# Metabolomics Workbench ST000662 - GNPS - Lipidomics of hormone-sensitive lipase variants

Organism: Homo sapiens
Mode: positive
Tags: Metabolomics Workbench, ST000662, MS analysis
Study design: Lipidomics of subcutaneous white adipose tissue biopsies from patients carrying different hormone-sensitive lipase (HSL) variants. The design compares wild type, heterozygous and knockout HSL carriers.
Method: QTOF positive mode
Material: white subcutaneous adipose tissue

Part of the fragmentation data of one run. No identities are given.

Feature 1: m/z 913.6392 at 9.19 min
277.2176 = 180 | 601.5185 = 227 | 602.5219 = 415 | 604.5372 = 114 | 613.4821 = 412 | 614.4863 = 712 | 615.4983 = 298 | 616.5012 = 546 | 895.7357 = 102 | 896.7398 = 1000

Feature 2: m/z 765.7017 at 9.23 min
466.3951 = 777 | 467.4010 = 1000 | 468.4061 = 751 | 491.3997 = 510 | 492.4058 = 539 | 519.4320 = 649 | 520.4346 = 625 | 547.4623 = 634 | 548.4677 = 813 | 578.5104 = 493

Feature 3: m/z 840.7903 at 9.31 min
521.4503 = 285 | 523.4720 = 239 | 524.4738 = 256 | 525.4792 = 251 | 549.4873 = 959 | 551.5020 = 1000 | 566.4844 = 597 | 567.4883 = 729 | 595.5199 = 252 | 823.7319 = 221

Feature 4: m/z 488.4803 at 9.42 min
165.0909 = 154 | 166.0941 = 50 | 177.0914 = 51 | 203.1065 = 116 | 204.1112 = 80 | 217.1223 = 49 | 250.2525 = 504 | 428.3622 = 1000 | 446.3696 = 375 | 488.4803 = 548

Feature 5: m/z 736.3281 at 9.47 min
439.3761 = 638 | 453.3942 = 254 | 463.3783 = 228 | 467.4094 = 313 | 481.4216 = 225 | 491.4080 = 285 | 509.4528 = 333 | 519.4385 = 1000 | 521.4521 = 226 | 537.4866 = 210

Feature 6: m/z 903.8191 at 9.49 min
591.5335 = 97 | 592.5345 = 200 | 603.5314 = 610 | 604.4984 = 416 | 605.5405 = 125 | 606.5147 = 119 | 615.4955 = 173 | 616.4996 = 333 | 885.7842 = 186 | 886.7521 = 1000

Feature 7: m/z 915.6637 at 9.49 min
601.5156 = 274 | 602.5194 = 526 | 604.5349 = 276 | 614.4827 = 168 | 615.4951 = 478 | 616.4988 = 937 | 617.5103 = 230 | 618.5137 = 447 | 880.7416 = 150 | 898.7531 = 1000

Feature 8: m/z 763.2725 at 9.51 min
184.0741 = 539 | 465.3930 = 710 | 467.4042 = 1000 | 490.3956 = 458 | 491.4070 = 673 | 519.4407 = 727 | 535.5284 = 773 | 547.4724 = 671 | 575.5004 = 955 | 577.5195 = 428

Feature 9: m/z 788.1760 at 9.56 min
184.0729 = 862 | 262.2522 = 653 | 264.2688 = 1000 | 467.4131 = 628 | 491.4081 = 736 | 493.4252 = 728 | 523.4681 = 568 | 549.4852 = 643 | 603.5342 = 666 | 771.6442 = 908

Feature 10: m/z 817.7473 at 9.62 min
518.4256 = 645 | 519.4367 = 798 | 520.4399 = 975 | 521.4517 = 592 | 522.4557 = 783 | 546.4559 = 562 | 574.4871 = 523 | 599.4995 = 590 | 600.5027 = 1000 | 800.6786 = 708

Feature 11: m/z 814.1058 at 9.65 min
495.4404 = 420 | 517.4250 = 648 | 519.4365 = 605 | 541.4238 = 349 | 547.4665 = 311 | 575.5006 = 403 | 597.4920 = 746 | 599.5052 = 440 | 797.6651 = 723 | 799.6805 = 1000

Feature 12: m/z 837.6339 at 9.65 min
262.2518 = 8 | 549.4868 = 25 | 550.4891 = 47 | 564.4706 = 14 | 577.5178 = 92 | 578.5199 = 214 | 820.7056 = 17 | 821.6590 = 61 | 834.9807 = 9 | 837.6359 = 1000
